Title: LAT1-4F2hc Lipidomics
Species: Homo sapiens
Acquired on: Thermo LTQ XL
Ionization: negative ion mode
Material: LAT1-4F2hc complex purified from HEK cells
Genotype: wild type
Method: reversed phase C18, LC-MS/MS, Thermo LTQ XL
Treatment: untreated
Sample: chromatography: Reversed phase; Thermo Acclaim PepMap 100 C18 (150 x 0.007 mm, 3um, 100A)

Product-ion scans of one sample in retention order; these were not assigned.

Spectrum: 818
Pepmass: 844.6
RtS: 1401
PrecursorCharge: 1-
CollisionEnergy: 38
m_z: [757.5, 475.3, 339.4, 493.4]
ab: [100, 18, 8, 5]

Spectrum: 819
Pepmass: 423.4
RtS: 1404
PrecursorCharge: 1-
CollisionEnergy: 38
m_z: [405.4, 286.8, 406.5, 354.9, 296.8, 403.2, 379.4, 407.3, 363.2, 365.3, 423.5, 408.2]
ab: [100, 43, 23, 15, 12, 8, 8, 6, 5, 5, 4, 4]

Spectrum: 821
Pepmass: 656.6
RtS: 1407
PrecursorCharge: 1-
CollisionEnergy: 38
m_z: [620.6, 588.8, 520.5, 610.7, 530.8, 587.8, 597.4, 322.3, 612.2, 640.9, 638.7, 598.5, 637.4, 584.8, 619.2, 628.6, 647.4, 636.0, 459.4, 586.3, 596.2, 617.3]
ab: [100, 37, 19, 11, 11, 11, 10, 9, 9, 8, 7, 6, 6, 6, 6, 6, 6, 5, 4, 4, 4, 4]

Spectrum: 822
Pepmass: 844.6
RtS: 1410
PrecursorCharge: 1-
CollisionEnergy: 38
m_z: [757.6, 475.3, 756.9, 339.4, 785.6, 493.4, 784.6, 503.3]
ab: [100, 20, 16, 8, 6, 5, 4, 4]

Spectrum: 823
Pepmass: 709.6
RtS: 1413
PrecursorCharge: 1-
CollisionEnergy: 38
m_z: [641.6, 663.7, 640.9, 662.9, 471.4, 660.7, 689.1, 673.7, 572.6, 672.6, 411.3, 650.3, 649.5, 671.3, 691.7, 436.2, 690.8, 583.2, 393.4, 453.7, 655.1, 646.1, 665.5, 408.9, 511.4, 678.7, 629.2, 266.9, 513.2, 681.3, 433.3, 584.2, 612.5, 387.4, 635.8, 446.4]
ab: [100, 82, 68, 47, 39, 38, 36, 34, 33, 31, 26, 25, 23, 21, 20, 18, 17, 16, 15, 15, 14, 14, 14, 14, 13, 13, 12, 12, 12, 11, 11, 11, 11, 11, 10, 10]

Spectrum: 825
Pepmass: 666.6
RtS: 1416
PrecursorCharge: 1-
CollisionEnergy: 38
m_z: [620.7]
ab: [100]

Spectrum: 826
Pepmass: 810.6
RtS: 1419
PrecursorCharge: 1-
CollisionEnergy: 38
m_z: [281.3, 546.5, 363.4, 528.4, 742.5]
ab: [100, 32, 11, 7, 5]

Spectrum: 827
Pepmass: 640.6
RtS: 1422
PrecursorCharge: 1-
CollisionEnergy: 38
m_z: [572.5, 387.4, 625.7, 621.7, 604.9, 612.4, 595.5, 594.5, 577.5, 580.3, 608.0, 504.0, 623.8, 531.1, 523.5, 532.0, 604.2, 599.4, 597.4, 623.2, 627.5, 515.1, 385.3, 311.4, 493.4, 624.5, 527.1, 265.1, 422.0, 602.6, 430.5, 550.3, 514.4, 569.3, 582.2, 583.1]
ab: [100, 87, 72, 19, 16, 12, 12, 12, 12, 11, 11, 11, 11, 11, 10, 10, 10, 10, 9, 9, 9, 8, 8, 8, 7, 7, 7, 7, 7, 6, 6, 6, 6, 6, 5, 5]

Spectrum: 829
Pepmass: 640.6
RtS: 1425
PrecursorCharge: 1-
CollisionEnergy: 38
m_z: [387.3, 625.7, 572.8, 604.7, 594.5, 597.4, 582.1, 596.2, 623.5, 470.8, 602.6, 583.5, 624.3, 552.0, 620.4, 578.0, 572.0, 505.1, 543.4, 517.3, 532.1, 418.2, 485.0, 593.4, 369.1, 598.3, 610.7, 578.8, 358.5, 553.3, 622.5, 600.6, 366.9, 531.4, 616.7, 436.7]
ab: [100, 94, 69, 33, 23, 18, 15, 14, 12, 11, 11, 11, 10, 10, 9, 9, 8, 8, 7, 7, 7, 7, 6, 6, 6, 6, 6, 6, 5, 5, 5, 5, 5, 5, 5, 5]

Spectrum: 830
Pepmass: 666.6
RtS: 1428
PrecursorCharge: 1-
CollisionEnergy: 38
m_z: [620.6, 598.6, 586.5, 530.8]
ab: [100, 9, 5, 5]

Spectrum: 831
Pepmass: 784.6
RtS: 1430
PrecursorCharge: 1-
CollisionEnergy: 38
m_z: [337.4, 281.3, 520.4, 464.4, 365.4, 253.3]
ab: [100, 55, 16, 15, 6, 4]

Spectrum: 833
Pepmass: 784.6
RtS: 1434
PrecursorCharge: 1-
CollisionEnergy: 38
m_z: [337.4, 281.3, 520.4, 464.4, 253.2, 365.4, 502.4]
ab: [100, 66, 19, 17, 8, 6, 4]

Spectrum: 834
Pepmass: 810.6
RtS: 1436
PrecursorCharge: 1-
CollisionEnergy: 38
m_z: [281.3, 546.4, 742.6, 363.4, 335.5, 528.4, 365.4]
ab: [100, 36, 17, 14, 10, 6, 6]

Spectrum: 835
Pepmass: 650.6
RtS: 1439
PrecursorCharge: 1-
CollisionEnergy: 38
m_z: [606.3, 604.7, 391.6, 617.6, 607.4, 390.5, 601.8, 582.7, 365.5, 366.5, 618.7, 571.4, 631.3, 633.1, 620.3, 590.7, 407.4, 504.5, 632.3, 406.4, 514.3, 602.9, 582.1, 364.7, 589.6, 630.5, 347.4, 367.6, 515.1, 392.6, 591.7, 614.2, 524.7, 522.5, 576.4, 633.7]
ab: [100, 87, 80, 56, 45, 45, 40, 39, 26, 20, 16, 15, 15, 13, 12, 12, 11, 11, 11, 11, 10, 10, 9, 9, 8, 8, 8, 8, 7, 6, 6, 6, 6, 6, 6, 5]

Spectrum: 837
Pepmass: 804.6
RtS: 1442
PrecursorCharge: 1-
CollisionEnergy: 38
m_z: [744.5]
ab: [100]

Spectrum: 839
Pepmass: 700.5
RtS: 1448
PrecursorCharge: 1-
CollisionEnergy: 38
m_z: [281.3, 436.4, 253.2, 464.2, 418.3]
ab: [100, 22, 21, 6, 4]

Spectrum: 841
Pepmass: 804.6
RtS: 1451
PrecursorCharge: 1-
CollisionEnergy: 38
m_z: [744.5]
ab: [100]

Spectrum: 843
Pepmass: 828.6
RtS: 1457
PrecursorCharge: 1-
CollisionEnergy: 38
m_z: [281.3, 367.4, 564.4]
ab: [100, 74, 21]

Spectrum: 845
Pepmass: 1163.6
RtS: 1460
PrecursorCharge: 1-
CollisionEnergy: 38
m_z: [983.5, 1001.5, 984.5, 821.5, 839.5, 1002.6, 822.5, 803.4, 840.5]
ab: [100, 59, 25, 23, 19, 14, 6, 5, 4]

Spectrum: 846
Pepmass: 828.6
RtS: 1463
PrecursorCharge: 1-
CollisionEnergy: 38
m_z: [281.3, 367.4, 564.4]
ab: [100, 73, 21]

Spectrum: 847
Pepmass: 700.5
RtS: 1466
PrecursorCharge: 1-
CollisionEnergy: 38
m_z: [281.3, 253.3, 436.4, 464.3, 418.3]
ab: [100, 19, 19, 6, 4]

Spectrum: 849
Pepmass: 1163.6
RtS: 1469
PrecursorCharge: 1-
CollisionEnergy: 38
m_z: [983.5, 1001.5, 984.6, 821.5, 839.5, 1002.5, 822.5, 803.4]
ab: [100, 63, 25, 24, 17, 17, 6, 5]

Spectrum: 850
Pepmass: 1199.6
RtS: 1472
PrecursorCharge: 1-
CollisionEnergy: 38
m_z: [1163.6]
ab: [100]

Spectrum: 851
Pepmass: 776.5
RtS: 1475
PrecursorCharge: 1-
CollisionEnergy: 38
m_z: [716.5, 281.3]
ab: [100, 4]

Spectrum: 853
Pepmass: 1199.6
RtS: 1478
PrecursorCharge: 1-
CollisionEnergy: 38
m_z: [1163.6]
ab: [100]

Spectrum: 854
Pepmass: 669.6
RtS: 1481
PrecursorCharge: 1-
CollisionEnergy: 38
m_z: [600.6, 532.6, 623.7, 625.2, 601.5, 626.2, 533.4, 648.9, 609.2, 606.9, 391.0, 622.5, 633.1, 516.9, 653.6, 551.4, 610.7, 629.3, 537.6, 542.6, 418.7, 638.1, 283.0, 234.3, 411.7, 607.8, 567.9, 651.7, 574.9, 661.0, 389.0, 586.4, 331.2, 383.7, 588.3, 427.2]
ab: [100, 80, 67, 64, 59, 43, 37, 26, 25, 23, 21, 21, 20, 19, 18, 15, 15, 14, 14, 13, 13, 13, 12, 12, 12, 11, 11, 11, 11, 11, 10, 10, 9, 9, 9, 9]

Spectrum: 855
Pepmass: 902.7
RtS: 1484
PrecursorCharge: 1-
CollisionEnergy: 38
m_z: [842.7, 842.1]
ab: [100, 11]

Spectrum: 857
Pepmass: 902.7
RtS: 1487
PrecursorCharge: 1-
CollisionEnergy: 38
m_z: [842.7, 842.1]
ab: [100, 11]

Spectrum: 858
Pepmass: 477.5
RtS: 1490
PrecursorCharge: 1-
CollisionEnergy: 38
m_z: [461.5, 341.1, 459.5, 408.7, 460.8, 223.1, 433.3, 409.4, 434.4, 350.8, 281.3, 253.3, 348.7, 437.0, 447.4, 432.2, 457.2, 458.3, 418.1, 321.4, 417.3, 307.3, 445.3, 419.3, 438.2, 272.9, 450.5, 387.4, 333.1, 392.7, 351.8, 477.1, 423.3]
ab: [100, 64, 60, 35, 35, 29, 26, 18, 15, 14, 14, 13, 11, 11, 11, 10, 10, 10, 9, 8, 8, 6, 6, 6, 6, 5, 5, 5, 4, 4, 4, 4, 4]

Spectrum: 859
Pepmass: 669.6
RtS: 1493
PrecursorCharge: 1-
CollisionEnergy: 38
m_z: [532.8, 601.2, 600.3, 633.1, 601.9, 623.5, 609.4, 652.4, 649.0, 625.4, 542.6, 557.0, 583.2, 543.4, 584.3, 525.0, 551.0, 587.8, 651.2, 607.6, 541.7, 633.8, 345.6, 552.8, 629.3, 338.9, 631.0, 640.5, 285.3, 521.3, 653.9, 408.2, 485.1]
ab: [100, 87, 85, 55, 45, 34, 34, 31, 26, 25, 23, 20, 19, 18, 16, 16, 16, 15, 14, 14, 13, 13, 12, 11, 11, 11, 11, 11, 10, 10, 10, 10, 10]
